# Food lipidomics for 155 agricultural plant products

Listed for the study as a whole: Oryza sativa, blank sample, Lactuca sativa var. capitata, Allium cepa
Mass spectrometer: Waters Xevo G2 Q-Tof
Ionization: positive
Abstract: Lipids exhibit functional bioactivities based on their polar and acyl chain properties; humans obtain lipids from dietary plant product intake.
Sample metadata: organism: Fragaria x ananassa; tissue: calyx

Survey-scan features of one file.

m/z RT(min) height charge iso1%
177.167 6.02 3.2e2 - -
1458.929 6.05 1.6e3 - -
787.605 6.05 1.4e3 - -
529.402 6.05 1.0e3 - -
882.725 6.05 9.5e2 - -
665.526 6.05 9.4e2 - -
852.684 6.05 7.7e2 - -
844.706 6.05 7.5e2 - -
796.656 6.05 6.5e2 - -
217.197 6.05 5.0e2 - -
598.467 6.05 4.9e2 - -
271.245 6.05 4.8e2 - -
163.147 6.05 4.1e2 - -
872.243 6.08 7.4e2 - -
648.603 6.10 6.0e2 - -
593.269 6.12 1.2e3 - -
893.541 6.12 1.1e3 - -
895.537 6.12 7.6e2 - -
780.539 6.12 5.7e2 - -
1022.787 6.15 1.6e3 - -
1073.803 6.15 1.4e3 - -
929.629 6.15 5.5e2 - -
824.682 6.17 1.5e3 - -
705.624 6.17 1.4e3 - -
870.718 6.17 6.5e2 - -
906.711 6.17 6.4e2 - -
147.934 6.17 6.4e2 - -
170.133 6.17 6.3e2 - -
778.525 6.17 6.2e2 - -
540.542 6.17 5.1e2 - -
824.700 6.20 1.5e3 - -
837.653 6.20 9.2e2 - -
1024.812 6.20 8.4e2 - -
524.503 6.20 8.3e2 - -
910.744 6.20 8.2e2 - -
761.673 6.20 6.7e2 - -
896.701 6.20 4.5e2 - -
785.596 6.20 4.5e2 - -
135.117 6.20 3.3e2 - -
884.718 6.23 9.9e2 - -
689.491 6.25 3.4e2 - -
451.487 6.28 1.3e3 - -
834.662 6.28 1.3e3 - -
687.598 6.28 1.1e3 - -
851.695 6.28 8.8e2 - -
760.680 6.28 8.4e2 - -
736.631 6.28 7.7e2 - -
873.719 6.28 6.1e2 - -
149.028 6.28 6.0e2 - -
191.178 6.28 5.1e2 - -
714.639 6.28 4.0e2 - -
758.540 6.28 3.6e2 - -
893.548 6.31 1.5e3 - -
426.466 6.31 1.3e3 - -
584.557 6.31 1.3e3 - -
871.739 6.31 1.1e3 - -
842.666 6.31 8.4e2 1 41
872.354 6.31 6.7e2 - -
871.285 6.31 6.6e2 - -
850.705 6.31 3.9e2 - -
712.474 6.33 9.0e2 - -
546.545 6.33 8.9e2 - -
169.137 6.33 4.4e2 - -
338.340 6.33 3.4e2 - -
1036.757 6.35 1.3e3 - -
575.500 6.35 5.8e2 - -
780.530 6.35 5.3e2 - -
607.562 6.35 5.0e2 - -
279.161 6.35 4.6e2 - -
654.591 6.35 3.5e2 - -
826.694 6.37 1.1e3 - -
147.929 6.37 9.9e2 - -
1033.824 6.37 6.8e2 - -
503.480 6.37 5.3e2 - -
673.629 6.37 5.3e2 - -
591.568 6.37 4.7e2 - -
744.588 6.37 3.2e2 - -
538.534 6.38 1.1e3 1 48
798.661 6.38 8.8e2 - -
407.365 6.38 8.4e2 - -
596.585 6.38 7.2e2 - -
674.642 6.38 6.6e2 - -
568.569 6.38 3.6e2 - -
609.583 6.39 1.1e3 1 61
149.024 6.39 8.0e2 - -
812.689 6.39 5.4e2 - -
790.610 6.39 5.3e2 - -
929.770 6.39 5.3e2 - -
928.791 6.39 4.1e2 - -
720.630 6.39 3.2e2 - -
834.238 6.40 1.7e3 - -
789.616 6.40 1.4e3 - -
768.642 6.40 7.2e2 - -
812.665 6.40 4.1e2 - -
111.093 6.40 4.1e2 - -
787.604 6.40 3.3e2 - -
846.720 6.41 1.4e3 1 59
555.452 6.41 1.0e3 - -
756.554 6.41 6.3e2 - -
781.618 6.41 5.7e2 - -
716.518 6.41 5.0e2 - -
833.247 6.41 1.9e3 - -
749.623 6.41 1.1e3 1 59
654.598 6.41 6.7e2 - -
545.496 6.42 1.4e3 - -
886.745 6.42 1.2e3 1 50
1024.795 6.42 8.5e2 1 89
188.959 6.42 6.9e2 - -
786.617 6.42 5.8e2 - -
637.595 6.44 9.7e2 - -
946.762 6.44 8.5e2 - -
410.387 6.44 6.2e2 - -
826.714 6.44 5.8e2 - -
739.660 6.44 5.1e2 - -
768.769 6.44 4.3e2 - -
828.699 6.44 3.5e2 - -
574.513 6.45 1.4e3 - -
409.380 6.45 1.3e3 - -
908.734 6.45 6.7e2 - -
670.617 6.45 5.7e2 - -
798.688 6.45 4.2e2 - -
928.774 6.45 4.1e2 - -
798.643 6.45 4.0e2 - -
125.108 6.45 3.5e2 - -
654.615 6.47 7.1e2 1 44
575.528 6.47 6.8e2 - -
945.748 6.47 6.2e2 - -
748.623 6.47 3.3e2 - -
1460.958 6.47 3.3e2 - -
603.533 6.49 1.9e3 1 46
626.602 6.49 1.6e3 - -
878.724 6.49 1.5e3 - -
612.587 6.49 1.1e3 - -
686.602 6.49 6.8e2 - -
726.637 6.49 5.8e2 - -
624.602 6.49 5.7e2 - -
613.599 6.49 4.7e2 - -
570.591 6.49 4.6e2 - -
663.603 6.49 3.2e2 - -
563.539 6.52 1.6e3 - -
639.603 6.52 1.5e3 - -
685.598 6.52 9.2e2 - -
1010.842 6.52 5.3e2 - -
912.739 6.52 5.1e2 - -
1465.995 6.52 4.3e2 - -
872.714 6.52 4.1e2 - -
728.650 6.54 1.4e3 - -
711.619 6.54 1.1e3 - -
170.131 6.54 8.0e2 - -
766.625 6.54 7.7e2 - -
835.669 6.54 7.2e2 - -
772.273 6.54 6.6e2 - -
856.727 6.54 4.8e2 - -
850.718 6.54 3.4e2 - -
873.511 6.54 9.9e2 - -
765.613 6.54 9.7e2 - -
712.628 6.54 8.4e2 - -
821.709 6.54 6.8e2 - -
1051.813 6.54 6.4e2 - -
702.618 6.54 5.7e2 - -
698.639 6.54 4.5e2 - -
656.608 6.54 4.4e2 - -
695.642 6.54 4.2e2 - -
681.614 6.54 4.0e2 - -
573.515 6.54 3.9e2 - -
767.766 6.54 3.5e2 - -
796.696 6.55 1.2e3 1 54
1464.994 6.55 7.9e2 - -
1052.850 6.55 7.2e2 - -
711.643 6.55 7.2e2 - -
423.461 6.55 6.6e2 - -
763.602 6.55 4.6e2 - -
767.617 6.55 4.1e2 - -
824.680 6.55 4.0e2 - -
750.632 6.55 3.7e2 - -
552.570 6.55 3.4e2 - -
565.559 6.56 1.5e3 1 49
748.612 6.56 7.1e2 - -
505.493 6.56 4.4e2 - -
519.510 6.56 3.5e2 - -
743.569 6.56 3.4e2 - -
425.372 6.58 7.9e2 - -
716.526 6.58 6.0e2 - -
785.647 6.58 5.1e2 - -
912.728 6.58 3.2e2 - -
517.499 6.59 1.2e3 - -
748.595 6.59 7.0e2 - -
709.620 6.59 4.8e2 - -
393.352 6.59 3.4e2 - -
630.579 6.61 1.4e3 - -
1032.811 6.61 1.1e3 - -
704.647 6.61 8.0e2 - -
897.707 6.61 4.7e2 - -
427.367 6.61 4.7e2 - -
875.536 6.61 4.1e2 - -
1077.842 6.62 1.0e3 - -
888.765 6.62 8.0e2 1 64
827.674 6.62 7.8e2 - -
518.503 6.62 6.9e2 - -
983.815 6.62 6.9e2 - -
982.818 6.62 6.4e2 - -
1033.801 6.62 5.6e2 - -
758.567 6.62 5.1e2 - -
913.764 6.62 4.4e2 - -
768.660 6.62 4.1e2 - -
865.684 6.64 1.8e3 - -
866.699 6.64 9.6e2 1 57
684.621 6.64 5.4e2 - -
694.654 6.64 4.2e2 - -
1054.875 6.64 3.3e2 - -
789.713 6.65 6.7e2 - -
738.652 6.65 5.7e2 - -
749.634 6.65 4.7e2 - -
885.728 6.65 4.6e2 - -
779.712 6.65 4.1e2 - -
826.662 6.67 8.2e2 - -
866.674 6.67 7.5e2 - -
1052.869 6.67 6.3e2 - -
681.613 6.67 4.4e2 - -
568.589 6.67 4.1e2 - -
778.540 6.67 3.2e2 - -
568.573 6.68 1.3e3 - -
856.736 6.68 1.1e3 - -
898.757 6.68 4.7e2 - -
789.693 6.68 4.4e2 - -
551.541 6.69 1.2e3 - -
910.738 6.69 1.1e3 - -
707.649 6.69 7.2e2 - -
911.772 6.69 5.1e2 - -
610.600 6.69 4.4e2 - -
171.147 6.69 3.7e2 - -
973.675 6.69 3.3e2 - -
552.530 6.70 8.1e2 - -
183.147 6.70 5.3e2 - -
410.384 6.70 4.6e2 - -
1438.949 6.70 4.1e2 1 136
820.765 6.70 3.7e2 - -
568.548 6.71 7.2e2 - -
884.747 6.71 6.6e2 - -
707.608 6.71 5.6e2 - -
930.625 6.71 4.8e2 - -
841.732 6.71 4.3e2 - -
778.716 6.71 3.8e2 - -
858.730 6.71 3.4e2 - -
780.531 6.71 3.2e2 - -
568.562 6.71 1.5e3 1 26
1464.975 6.71 1.2e3 - -
798.682 6.71 8.2e2 1 56
749.619 6.71 7.3e2 - -
921.757 6.71 5.5e2 - -
765.665 6.71 5.2e2 - -
920.777 6.71 5.0e2 - -
623.608 6.71 4.2e2 - -
1440.018 6.71 4.0e2 - -
712.499 6.71 3.7e2 - -
763.631 6.72 1.5e3 - -
543.495 6.72 8.4e2 - -
798.659 6.72 7.7e2 - -
170.134 6.72 7.4e2 - -
911.733 6.72 7.1e2 - -
571.500 6.72 4.5e2 1 53
725.656 6.72 4.2e2 - -
409.383 6.73 1.4e3 - -
854.755 6.73 7.2e2 - -
1447.982 6.73 6.2e2 1 72
786.607 6.73 6.0e2 - -
929.592 6.73 5.7e2 - -
952.772 6.73 5.4e2 - -
710.661 6.73 4.8e2 - -
554.432 6.73 4.1e2 - -
301.212 6.73 3.5e2 - -
814.709 6.73 1.8e3 - -
1064.781 6.73 1.1e3 - -
1063.776 6.73 9.4e2 - -
906.761 6.73 9.0e2 1 80
886.741 6.73 6.8e2 - -
425.368 6.73 6.5e2 - -
190.958 6.73 6.5e2 - -
1466.975 6.73 5.6e2 - -
908.684 6.73 3.3e2 - -
778.702 6.74 6.7e2 - -
671.601 6.75 1.1e3 1 40
854.730 6.75 8.1e2 1 85
698.639 6.75 7.3e2 - -
780.653 6.75 6.8e2 - -
438.468 6.75 5.5e2 - -
128.107 6.75 5.0e2 - -
710.473 6.75 4.3e2 - -
766.732 6.75 4.2e2 - -
928.769 6.75 3.8e2 - -
1464.997 6.75 1.5e3 - -
906.745 6.75 8.5e2 - -
817.648 6.75 5.3e2 - -
688.495 6.75 5.2e2 - -
707.627 6.75 4.6e2 - -
682.635 6.75 4.0e2 - -
896.701 6.75 3.7e2 - -
686.607 6.75 3.4e2 - -
1063.795 6.75 6.9e2 - -
689.613 6.75 5.0e2 - -
893.539 6.75 4.9e2 - -
1467.009 6.75 4.6e2 - -
888.750 6.75 4.6e2 - -
853.737 6.75 4.5e2 - -
767.690 6.75 4.5e2 - -
780.571 6.75 3.9e2 - -
718.549 6.75 3.5e2 - -
856.761 6.75 3.2e2 - -
1060.821 6.76 1.3e3 1 53
840.712 6.76 7.5e2 - -
671.640 6.76 5.2e2 - -
779.544 6.76 4.6e2 - -
883.735 6.76 4.4e2 - -
392.292 6.76 3.8e2 - -
410.389 6.76 3.6e2 - -
792.731 6.76 3.3e2 - -
535.507 6.76 1.5e3 - -
391.276 6.76 1.4e3 - -
536.501 6.76 8.7e2 - -
552.539 6.76 8.0e2 - -
169.132 6.76 6.6e2 - -
815.707 6.76 5.0e2 - -
853.719 6.76 4.8e2 - -
779.666 6.76 4.1e2 - -
840.726 6.77 7.5e2 1 34
751.630 6.77 6.1e2 - -
125.109 6.77 5.1e2 - -
593.477 6.77 5.1e2 - -
536.525 6.77 4.6e2 - -
778.531 6.77 4.4e2 - -
910.774 6.77 4.1e2 - -
712.660 6.77 3.3e2 - -
1064.785 6.77 9.3e2 - -
580.575 6.77 4.6e2 - -
551.541 6.77 4.3e2 - -
623.594 6.78 7.0e2 - -
1060.858 6.78 6.3e2 - -
553.438 6.78 6.1e2 - -
783.570 6.78 3.9e2 - -
698.653 6.78 7.7e2 - -
595.577 6.78 6.9e2 - -
857.505 6.78 5.5e2 - -
407.360 6.78 5.1e2 - -
636.573 6.78 5.1e2 - -
687.591 6.78 4.3e2 - -
423.356 6.78 4.3e2 - -
767.705 6.78 3.6e2 - -
624.585 6.78 3.5e2 - -
670.632 6.79 1.3e3 - -
188.957 6.79 1.1e3 - -
689.590 6.79 6.8e2 - -
658.609 6.79 5.3e2 - -
815.666 6.79 4.4e2 - -
701.595 6.79 3.4e2 - -
640.604 6.79 3.3e2 - -
149.021 6.79 8.7e2 - -
982.817 6.79 7.7e2 1 97
716.672 6.79 7.1e2 - -
688.488 6.79 6.9e2 - -
815.733 6.79 3.4e2 - -
170.129 6.80 9.4e2 - -
795.649 6.80 6.2e2 - -
682.624 6.80 4.3e2 - -
778.701 6.80 3.8e2 - -
659.605 6.80 3.8e2 - -
623.580 6.80 5.0e2 - -
673.619 6.80 3.9e2 - -
710.641 6.80 3.8e2 - -
857.520 6.81 1.3e3 1 40
766.644 6.81 1.0e3 - -
338.340 6.81 5.1e2 - -
747.597 6.81 4.9e2 - -
553.447 6.81 4.5e2 - -
826.698 6.81 4.1e2 1 69
423.390 6.81 4.0e2 - -
480.523 6.82 1.2e3 - -
497.522 6.82 1.1e3 1 49
855.516 6.82 9.2e2 1 60
767.660 6.82 6.5e2 - -
271.240 6.82 5.8e2 - -
665.612 6.82 5.7e2 - -
111.091 6.82 5.5e2 - -
1053.859 6.82 5.4e2 - -
419.455 6.82 3.6e2 - -
666.639 6.82 3.3e2 - -
493.533 6.83 1.7e3 - -
795.675 6.83 1.1e3 - -
864.709 6.83 6.6e2 - -
435.456 6.83 5.7e2 - -
594.578 6.83 5.4e2 - -
815.715 6.83 4.9e2 - -
700.646 6.83 4.9e2 - -
784.578 6.83 4.7e2 - -
125.135 6.83 3.4e2 - -
817.653 6.84 1.3e3 1 50
423.358 6.84 1.0e3 - -
498.535 6.84 7.0e2 - -
796.668 6.84 6.3e2 - -
779.653 6.84 6.2e2 - -
417.444 6.84 5.6e2 - -
